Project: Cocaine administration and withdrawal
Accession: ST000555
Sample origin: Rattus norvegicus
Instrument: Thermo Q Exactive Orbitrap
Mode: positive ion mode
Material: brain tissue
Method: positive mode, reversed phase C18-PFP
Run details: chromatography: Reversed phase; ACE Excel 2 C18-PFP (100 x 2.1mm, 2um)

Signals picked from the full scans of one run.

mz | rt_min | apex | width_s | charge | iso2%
605.4 | 6.21 | 3.5e4 | 4 | - | -
286.2 | 6.21 | 3.0e4 | 7 | - | -
679.4 | 6.21 | 2.9e4 | 6 | - | -
642.5 | 6.21 | 2.9e4 | 4 | - | -
391.1 | 6.21 | 2.6e4 | 13 | - | -
288.3 | 6.21 | 5.1e4 | 3 | - | -
523.6 | 6.21 | 3.4e4 | 4 | - | -
256.1 | 6.21 | 3.2e4 | 4 | - | -
155.1 | 6.22 | 8.1e4 | 14 | - | -
824.5 | 6.22 | 4.5e4 | 5 | - | -
604.3 | 6.23 | 7.6e4 | 6 | - | -
864.7 | 6.23 | 3.3e4 | 4 | 1 | -
287.4 | 6.23 | 2.9e4 | 4 | - | -
218.1 | 6.24 | 2.7e4 | 33 | - | -
700.3 | 6.24 | 6.4e4 | 3 | 1 | -
268.1 | 6.24 | 4.3e4 | 6 | - | -
300.7 | 6.26 | 3.6e4 | 3 | - | -
254.1 | 6.26 | 3.2e4 | 8 | - | -
206.8 | 6.27 | 8.3e4 | 3 | - | -
200.9 | 6.27 | 7.0e4 | 12 | - | -
261.0 | 6.27 | 2.6e4 | 11 | - | -
174.1 | 6.27 | 5.5e4 | 9 | - | -
176.1 | 6.27 | 5.5e4 | 3 | - | -
202.1 | 6.27 | 4.0e4 | 23 | - | -
211.0 | 6.27 | 3.9e4 | 29 | - | -
207.9 | 6.27 | 3.9e4 | 16 | - | -
328.9 | 6.27 | 3.3e4 | 7 | - | -
304.0 | 6.27 | 3.3e4 | 5 | - | -
297.1 | 6.27 | 3.1e4 | 7 | - | -
266.0 | 6.27 | 2.7e4 | 10 | - | -
172.1 | 6.28 | 8.1e4 | 3 | - | -
254.8 | 6.28 | 6.1e4 | 18 | - | -
524.2 | 6.28 | 5.2e4 | 3 | 1 | -
203.0 | 6.28 | 4.4e4 | 11 | - | -
216.2 | 6.28 | 3.9e4 | 12 | - | -
253.1 | 6.28 | 3.3e4 | 8 | - | -
285.7 | 6.28 | 2.8e4 | 2 | - | -
200.1 | 6.29 | 4.6e4 | 10 | - | -
220.1 | 6.29 | 4.0e4 | 9 | - | -
237.1 | 6.29 | 2.8e4 | 21 | - | -
194.0 | 6.29 | 8.1e4 | 19 | - | -
212.3 | 6.29 | 6.9e4 | 6 | - | -
295.0 | 6.29 | 5.9e4 | 4 | - | -
164.1 | 6.30 | 9.6e4 | 27 | - | -
116.2 | 6.30 | 8.3e4 | 12 | - | -
295.9 | 6.30 | 3.6e4 | 3 | - | -
221.2 | 6.30 | 3.1e4 | 11 | - | -
281.2 | 6.31 | 3.2e4 | 12 | - | -
286.1 | 6.31 | 3.1e4 | 2 | - | -
280.1 | 6.31 | 3.0e4 | 9 | - | -
193.2 | 6.31 | 3.0e4 | 16 | - | -
261.9 | 6.31 | 2.7e4 | 8 | - | -
165.0 | 6.32 | 9.2e4 | 22 | - | -
212.0 | 6.33 | 3.5e4 | 6 | - | -
95.8 | 6.34 | 5.1e4 | 10 | - | -
200.0 | 6.34 | 2.9e4 | 4 | - | -
212.8 | 6.35 | 8.9e4 | 7 | - | -
144.3 | 6.35 | 4.2e4 | 9 | - | -
84.2 | 6.39 | 2.6e4 | 12 | - | -
209.8 | 6.42 | 9.3e4 | 31 | - | -
